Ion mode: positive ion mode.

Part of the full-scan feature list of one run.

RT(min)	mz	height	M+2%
17.32	716.714	2.3e1	-
17.32	103.958	1.9e1	-
17.32	494.464	1.8e1	-
17.32	484.481	1.7e1	-
17.32	173.077	1.6e1	-
17.32	870.777	1.3e1	-
17.33	680.688	3.9e1	-
17.33	520.484	3.3e1	-
17.33	612.539	2.6e1	-
17.33	731.714	1.9e1	-
17.34	672.632	4.7e1	-
17.34	362.926	4.5e1	-
17.34	666.825	2.2e1	-
17.34	613.527	2.2e1	-
17.34	533.473	2.1e1	-
17.34	760.736	2.0e1	-
17.34	637.407	1.4e1	-
17.34	649.641	3.7e1	-
17.34	700.666	3.3e1	-
17.34	561.519	3.0e1	-
17.34	694.715	2.9e1	-
17.34	586.540	2.8e1	-
17.34	665.674	2.8e1	-
17.34	671.617	2.3e1	-
17.34	488.378	1.5e1	-
17.34	462.855	1.4e1	-
17.35	619.605	3.7e1	-
17.35	537.525	3.3e1	-
17.35	600.544	3.3e1	-
17.35	182.191	3.0e1	-
17.35	556.572	3.0e1	-
17.35	601.543	2.8e1	-
17.35	542.562	2.7e1	-
17.35	511.501	2.4e1	-
17.35	693.698	2.4e1	-
17.35	496.478	2.4e1	-
17.35	509.491	2.1e1	-
17.36	588.551	4.3e1	-
17.36	575.528	3.4e1	-
17.36	628.578	3.1e1	-
17.36	720.727	3.0e1	-
17.36	631.597	3.0e1	-
17.36	587.525	2.5e1	-
17.36	555.572	2.4e1	-
17.36	770.815	2.0e1	-
17.36	466.435	1.6e1	-
17.36	102.091	1.6e1	-
17.36	331.212	1.5e1	-
17.37	577.552	4.1e1	-
17.37	642.603	3.1e1	-
17.37	651.653	3.1e1	-
17.37	673.650	3.0e1	-
17.37	728.692	2.1e1	-
17.37	573.493	2.0e1	-
17.38	589.538	3.6e1	-
17.38	512.512	3.2e1	-
17.38	563.528	3.0e1	-
17.38	710.649	2.7e1	-
17.38	559.495	2.6e1	-
17.38	718.719	2.6e1	-
17.38	532.484	2.5e1	-
17.38	535.506	2.4e1	-
17.38	452.409	1.3e1	-
17.39	526.528	5.1e1	-
17.39	401.943	3.8e1	-
17.39	546.495	2.9e1	-
17.39	619.453	2.6e1	-
17.39	569.852	1.9e1	-
17.39	508.934	1.5e1	-
17.39	588.543	5.2e1	-
17.39	609.607	4.0e1	-
17.39	647.628	3.6e1	-
17.39	510.500	3.2e1	-
17.39	685.202	3.1e1	-
17.39	455.304	3.0e1	-
17.39	823.544	2.9e1	-
17.39	684.646	2.8e1	-
17.39	186.150	2.6e1	-
17.39	498.503	2.3e1	-
17.39	685.636	1.8e1	-
17.39	681.704	1.8e1	-
17.39	647.448	1.5e1	-
17.39	713.234	1.3e1	-
17.40	129.989	5.0e1	-
17.40	698.220	4.9e1	44
17.40	595.595	4.7e1	-
17.40	574.533	4.6e1	-
17.40	524.522	4.4e1	-
17.40	605.576	4.2e1	-
17.40	700.679	2.9e1	-
17.40	726.680	2.9e1	-
17.40	730.724	2.8e1	-
17.40	639.661	2.8e1	-
17.40	689.165	2.6e1	-
17.40	707.694	2.1e1	-
17.40	715.699	2.0e1	-
17.41	652.664	4.9e1	-
17.41	672.649	4.2e1	-
17.41	625.655	3.6e1	-
17.41	563.529	3.5e1	-
17.41	549.509	3.2e1	-
17.41	802.788	2.2e1	-
17.41	124.085	1.6e1	-
17.41	505.442	1.6e1	-
17.42	649.648	5.2e1	-
17.42	593.580	5.0e1	-
17.42	597.613	3.6e1	-
17.42	215.122	3.6e1	-
17.42	716.695	3.4e1	-
17.42	603.568	3.2e1	-
17.42	640.597	3.1e1	-
17.42	675.660	3.0e1	-
17.42	703.684	2.7e1	-
17.42	471.328	1.7e1	-
17.42	754.717	1.7e1	-
17.43	455.315	5.0e1	-
17.43	823.559	4.1e1	-
17.43	229.141	3.4e1	-
17.43	643.596	2.1e1	-
17.43	584.505	1.8e1	-
17.43	304.301	1.5e1	-
17.43	393.297	1.3e1	-
17.43	493.454	1.3e1	-
17.44	540.549	4.5e1	-
17.44	581.586	4.5e1	-
17.44	338.343	4.4e1	-
17.44	589.541	3.6e1	-
17.44	304.972	3.3e1	-
17.44	659.639	3.0e1	-
17.44	598.629	2.6e1	-
17.44	584.608	2.6e1	-
17.44	480.453	1.5e1	-
17.44	456.328	1.1e1	-
17.44	524.514	4.6e1	-
17.44	570.581	2.7e1	-
17.44	533.482	2.2e1	-
17.44	738.690	1.9e1	-
17.44	507.463	1.7e1	-
17.44	185.116	1.6e1	-
17.44	544.497	1.6e1	-
17.44	170.095	1.3e1	-
17.45	644.606	5.1e1	-
17.45	567.563	4.2e1	-
17.45	539.530	2.9e1	-
17.45	355.277	2.7e1	-
17.45	639.683	2.5e1	-
17.45	731.743	2.0e1	-
17.45	501.869	1.9e1	-
17.45	506.464	1.8e1	-
17.45	740.702	1.8e1	-
17.45	742.721	1.8e1	-
17.45	513.521	1.5e1	-
17.45	736.757	1.2e1	-
17.46	634.880	2.9e1	-
17.46	770.836	2.5e1	-
17.46	666.820	1.5e1	-
17.46	530.461	1.5e1	-
17.46	504.456	1.5e1	-
17.47	609.607	4.6e1	-
17.47	591.561	3.9e1	-
17.47	510.489	3.7e1	-
17.47	520.485	3.1e1	-
17.47	587.515	3.0e1	-
17.47	561.515	2.8e1	-
17.47	746.755	2.3e1	-
17.47	326.876	2.0e1	-
17.48	579.569	4.8e1	-
17.48	637.641	4.2e1	-
17.48	560.514	3.8e1	-
17.48	498.906	3.7e1	-
17.48	1022.652	3.5e1	-
17.48	629.569	3.4e1	-
17.48	615.562	3.3e1	-
17.48	605.894	3.1e1	-
17.48	673.643	2.5e1	-
17.48	689.678	2.2e1	-
17.48	514.534	1.8e1	-
17.49	637.654	3.3e1	-
17.49	694.725	2.6e1	-
17.50	674.657	5.1e1	-
17.50	635.626	4.5e1	-
17.50	700.666	3.4e1	-
17.50	601.541	3.0e1	-
17.50	102.093	2.1e1	-
17.50	498.497	2.1e1	-
17.50	478.433	1.5e1	-
17.51	144.986	5.2e1	-
17.51	619.595	4.8e1	-
17.51	614.553	4.2e1	-
17.51	628.580	3.9e1	-
17.51	526.528	3.8e1	-
17.51	670.624	3.6e1	-
17.51	304.977	3.3e1	-
17.51	498.901	2.9e1	-
17.51	679.693	2.9e1	-
17.51	532.471	2.8e1	-
17.51	496.479	2.7e1	-
17.51	641.583	2.3e1	-
17.51	773.792	2.3e1	-
17.51	756.726	2.3e1	-
